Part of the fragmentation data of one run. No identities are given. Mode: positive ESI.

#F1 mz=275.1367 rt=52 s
mz = { 230.0788,217.1044,203.0916,243.1135,248.0891,131.0468 };
rel_int = { 100,4,4,4,3,2 };

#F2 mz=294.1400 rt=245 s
mz = { 162.1027,262.1074,276.1302,276.1958,234.1270,72.0806,248.1283,84.0806,223.2262 };
rel_int = { 100,7,3,3,2,2,2,1,1 };

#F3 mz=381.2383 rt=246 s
mz = { 381.2438,246.1855,105.0698,229.1588,119.0855,109.1010,201.1640,211.1483,122.0713,95.0854,118.0499,145.1010,187.1487,363.1592,86.0963,120.0807,169.1016,123.0801,339.1245,363.1212,345.1100,129.1021,185.1329,131.0854,345.1483,159.1168,133.1015,84.0806,289.1185,331.1304,321.1479,363.2307,335.1247,335.1621,280.1547,154.1219 };
rel_int = { 100,35,33,27,22,10,10,9,8,7,6,6,4,4,3,3,3,3,2,2,2,2,2,2,2,2,2,2,2,2,2,2,2,2,2,2 };

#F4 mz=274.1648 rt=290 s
mz = { 246.1103,120.0804,256.0959,256.1154,228.1012,257.1332,86.0964,259.1081,70.0646,246.0768,200.1066,200.0712,155.0944,200.0910,256.1686,214.0861,204.1029,242.2232,84.0807 };
rel_int = { 100,73,69,66,65,60,52,50,49,48,44,41,34,34,33,32,32,30,26 };

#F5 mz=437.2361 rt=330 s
mz = { 437.2360,122.0711,86.0965,120.0808,123.0789,124.0871,390.9457,281.1079,110.0713,378.1878 };
rel_int = { 100,1,1,1,1,1,1,1,1,1 };

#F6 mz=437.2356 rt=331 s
mz = { 437.2361,123.0793,122.0714,86.0961,124.0869,120.0808,393.2112,110.0713,375.2039,378.1871 };
rel_int = { 100,1,1,1,1,1,1,1,1,1 };

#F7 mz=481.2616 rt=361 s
mz = { 481.2622,122.0713,419.2236,437.2370,123.0796,422.2042,124.0875,86.0964,120.0806,110.0712 };
rel_int = { 100,2,1,1,1,1,1,1,1,1 };

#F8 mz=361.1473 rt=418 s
mz = { 361.1477,315.1786,303.1790,316.1824 };
rel_int = { 100,4,1,1 };

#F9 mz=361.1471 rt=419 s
mz = { 361.1498,315.1782,316.1822,303.1781,301.1187,218.1052,273.1680,289.1622 };
rel_int = { 100,7,1,1,1,1,1,1 };

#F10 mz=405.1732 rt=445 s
mz = { 405.1694,333.1886,347.2040,327.0970,345.2245,309.0876,245.1304,345.1041,373.1033,154.0869,299.1040,344.2251,387.1563,281.0919 };
rel_int = { 100,11,8,3,2,2,2,2,1,1,1,1,1,1 };

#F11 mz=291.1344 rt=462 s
mz = { 291.1311,228.1019,245.1291,273.1238,246.1123,274.1071,154.0497,243.1125,242.1048,138.0912,140.0706,255.1135,244.1207,200.1069,261.1230,256.0963,124.0756,229.1097,216.1024,263.1402,218.1176,231.1162,227.1191,260.1148,136.0393,227.0824,187.1520,215.1187,137.0232,152.0707,196.0603,217.1357,178.0499,122.0597,130.0862,244.0971 };
rel_int = { 100,22,15,14,14,11,10,9,8,7,6,5,4,4,3,3,3,3,3,3,3,3,2,2,2,2,2,2,2,2,2,2,2,1,1,1 };

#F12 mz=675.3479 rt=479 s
mz = { 176.1070,601.3718,206.1174,177.1147,602.3744,234.1127,601.2744,122.0712,601.2285,216.1027,86.0966,293.1503,70.0648,342.0184,77.0962,341.2027,116.9329,603.1730,207.1208,190.1244,231.1124,369.3516,561.1028,201.1268,149.9897,310.3193,232.2846,135.0813,247.0299,84.0443,281.1075,179.0930,90.9302,257.0050,58.0649,116.1558 };
rel_int = { 100,68,24,14,14,13,9,8,4,4,3,3,2,2,1,1,1,1,1,1,1,1,1,1,1,1,1,1,1,1,1,1,1,1,1,1 };

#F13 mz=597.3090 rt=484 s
mz = { 122.0711,553.3002,535.2869,271.1081,184.0735,253.1101,281.1097,120.0807 };
rel_int = { 100,65,41,33,31,29,29,27 };

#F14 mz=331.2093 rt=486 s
mz = { 331.2133,284.1186,229.1821,258.1158,271.1112,259.1232,285.1263,299.1030 };
rel_int = { 100,1,1,1,1,1,1,1 };

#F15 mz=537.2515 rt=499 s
mz = { 465.2674,122.0713,123.0797,479.2929,264.2329,533.2106,253.1143 };
rel_int = { 100,50,36,31,18,17,17 };

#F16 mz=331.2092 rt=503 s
mz = { 331.2097,229.1828 };
rel_int = { 100,1 };

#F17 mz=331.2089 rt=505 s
mz = { 331.2100,229.1828 };
rel_int = { 100,2 };

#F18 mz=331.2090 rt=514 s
mz = { 331.2094,285.1345 };
rel_int = { 100,1 };

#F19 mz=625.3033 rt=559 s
mz = { 122.0711,114.0666,123.0799,184.0738 };
rel_int = { 100,53,45,40 };

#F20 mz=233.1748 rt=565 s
mz = { 187.1115,173.0959,159.1169,145.1011,215.1063,173.1330,159.0808,131.0856,187.1483,215.1427,191.1075,218.1095,205.1216,187.0757,191.1437,163.0754,177.0899,149.0953,205.1008,218.0720,163.1113,147.0547,190.0973,145.0639,205.0849,119.0851 };
rel_int = { 100,98,90,80,77,74,66,54,52,48,47,47,45,41,37,37,37,35,35,31,30,30,30,30,29,28 };

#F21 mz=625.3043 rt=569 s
mz = { 122.0712,184.0743,123.0794 };
rel_int = { 100,52,44 };

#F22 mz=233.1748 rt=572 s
mz = { 173.0964,159.1169,173.1326,215.1434,145.1012,187.1122,187.1485,215.1060,191.1429,159.0803,218.1093,205.1201,149.0963,191.1063,205.1037,131.0859,177.0903,173.0597,133.1020,163.1125,163.0764,218.0732,145.0654,119.0861,187.0764,175.1125,161.0967 };
rel_int = { 100,94,86,79,78,76,71,71,58,53,52,48,48,48,47,43,36,35,34,32,32,32,31,30,30,28,27 };

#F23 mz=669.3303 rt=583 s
mz = { 122.0715,184.0737,123.0797,104.1079,212.0877,459.9344,345.1557,246.2076,421.2052,329.2804,157.9746,509.8663,324.4014,285.7839,123.8507 };
rel_int = { 100,51,51,41,33,25,25,24,24,23,23,23,23,22,22 };

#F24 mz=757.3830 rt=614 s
mz = { 122.0712 };
rel_int = { 100 };

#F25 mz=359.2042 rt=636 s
mz = { 359.2041,142.0866 };
rel_int = { 100,1 };

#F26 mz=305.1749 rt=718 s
mz = { 105.0334,305.1790,205.1224,193.0863,245.1537,163.0756,287.1659,111.0803,221.1177,151.0755,203.1062,165.0912,161.0962,231.1004,259.1698,227.1431,269.1548,135.0803,247.1324,245.1161,187.1118,95.0853,107.0852,263.1647,229.1223,189.0908,125.0961,159.1175,185.1318,241.1605,177.0918,147.0802,227.1073,217.1588,259.1332,175.1121 };
rel_int = { 100,59,34,32,29,27,27,27,20,19,17,15,14,14,13,13,12,12,12,11,11,11,11,11,11,10,9,9,8,8,8,8,8,8,8,8 };

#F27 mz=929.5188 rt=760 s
mz = { 242.1022,368.1450,299.1236,214.1075,386.1554,86.0963,358.1615,240.1353,481.2426,196.0974,212.1400,159.1135,226.1196,173.1291,224.0933,201.1241,122.0721,350.1368,281.1148,371.3820,185.8453,340.1537,549.7774,303.9744,748.4062,93.8989,270.7258,241.2027,404.6756,272.0672,155.9872,248.7490,67.8946,229.7354 };
rel_int = { 100,100,73,62,32,26,17,12,12,9,9,8,8,8,8,8,6,5,4,4,4,4,4,4,4,4,4,4,4,4,4,4,4,3 };

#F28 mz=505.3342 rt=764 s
mz = { 505.3351,505.2715,505.2024 };
rel_int = { 100,10,3 };

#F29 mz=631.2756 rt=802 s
mz = { 587.3069,588.3101,527.2668,537.2655,543.3125,569.2946,587.2133,538.2549,104.1070,483.2784,528.2709,511.2702,500.2432,556.2851,587.1713,570.2993,506.2449,544.3001,613.2701,132.1020,451.2584,439.2195,485.2315,588.2170,509.2682,512.2891,455.2521,477.2385,486.2311,395.2268,418.2208,484.2889 };
rel_int = { 100,26,25,21,17,16,12,9,8,8,8,7,7,6,5,5,5,5,4,3,3,3,3,3,3,3,3,3,2,2,2,2 };

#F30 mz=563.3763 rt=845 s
mz = { 184.0738,86.0967,122.0719,185.0779 };
rel_int = { 100,27,23,20 };

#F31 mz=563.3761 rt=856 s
mz = { 184.0735,104.1070 };
rel_int = { 100,44 };

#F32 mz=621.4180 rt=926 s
mz = { 184.0731,104.1073 };
rel_int = { 100,56 };

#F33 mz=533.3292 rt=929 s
mz = { 104.1070 };
rel_int = { 100 };

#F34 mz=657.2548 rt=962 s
mz = { 525.2278,539.2286,511.2340,570.2650,526.2303,540.2319,512.2379,597.2558,535.2350,571.2679,495.2408,536.2398,553.2615,598.2599,537.2348,525.1480,539.1619,541.1717,510.2255,554.2495,558.2491,525.1147,585.2759,467.2455,511.1722,403.1743,539.1260,538.2343,570.1774,509.2642,504.2268,496.2564,375.1461,189.1274,477.2373,481.2714 };
rel_int = { 100,84,65,34,29,28,23,20,13,12,11,11,11,8,7,7,7,7,7,6,6,5,5,5,4,4,4,4,3,3,3,3,3,3,3,3 };

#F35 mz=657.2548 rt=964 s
mz = { 525.2274,539.2288,511.2337,570.2473,540.2319,526.2302,512.2377,597.2551,535.2342,536.2399,495.2398,553.2458,571.2673,541.1682,537.2334,598.2581,525.1473,539.1619,510.2260,467.2433,585.2717,558.2478,525.1140,375.1409,554.2501,511.1707,538.2166,496.2460,305.0968,513.2465,613.2881,526.2993,504.2177,570.1776,521.2184,403.1746 };
rel_int = { 100,88,65,33,29,28,23,22,14,12,12,12,11,8,8,8,8,7,6,6,5,5,5,5,4,4,4,4,4,4,4,3,3,3,3,3 };

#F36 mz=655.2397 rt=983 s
mz = { 508.2469,537.2126,509.2639,534.2247,568.2502,507.2390,523.2342,533.2194,538.2167,524.2415,493.2241,595.2405,477.2267,535.2357,510.2217,551.2449,508.1549,508.1854,503.2054,569.2527,447.2184,475.2127,537.1478,552.2324,478.2339,596.2441,465.2293,502.1993,550.2382,525.2531,476.2215,474.2052,184.0737,520.2230,494.2392,568.1600 };
rel_int = { 100,42,24,22,18,15,14,13,12,12,11,11,9,9,8,8,6,6,6,5,5,5,4,3,3,3,3,3,3,3,3,3,2,2,2,2 };

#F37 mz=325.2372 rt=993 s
mz = { 310.1349 };
rel_int = { 100 };

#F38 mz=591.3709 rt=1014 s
mz = { 184.0733,104.1071 };
rel_int = { 100,88 };

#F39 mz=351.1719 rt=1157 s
mz = { 351.1597,351.0755,351.0274,351.1166,351.2393,350.1139,350.0706,350.1546 };
rel_int = { 100,54,40,21,7,7,6,2 };

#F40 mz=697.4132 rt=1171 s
mz = { 184.0734,271.1152,199.0579,155.0676,104.1066,243.0844,199.0942,271.1507,447.2196,227.0888,359.1673,155.0314,243.1221,315.1450,185.0792,287.1479,260.0878,624.3215,111.0420,375.1673,331.1387,257.1372 };
rel_int = { 100,72,60,59,58,52,52,51,49,49,47,45,38,32,29,29,26,25,25,24,23,23 };

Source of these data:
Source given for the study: environmental samples
Instrument: Q Exactive
Preparation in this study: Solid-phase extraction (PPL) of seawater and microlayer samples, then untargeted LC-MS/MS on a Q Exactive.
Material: total organic matter
Extract: solid-phase extraction (PPL)
Setting: seaspray mesocosm
Study: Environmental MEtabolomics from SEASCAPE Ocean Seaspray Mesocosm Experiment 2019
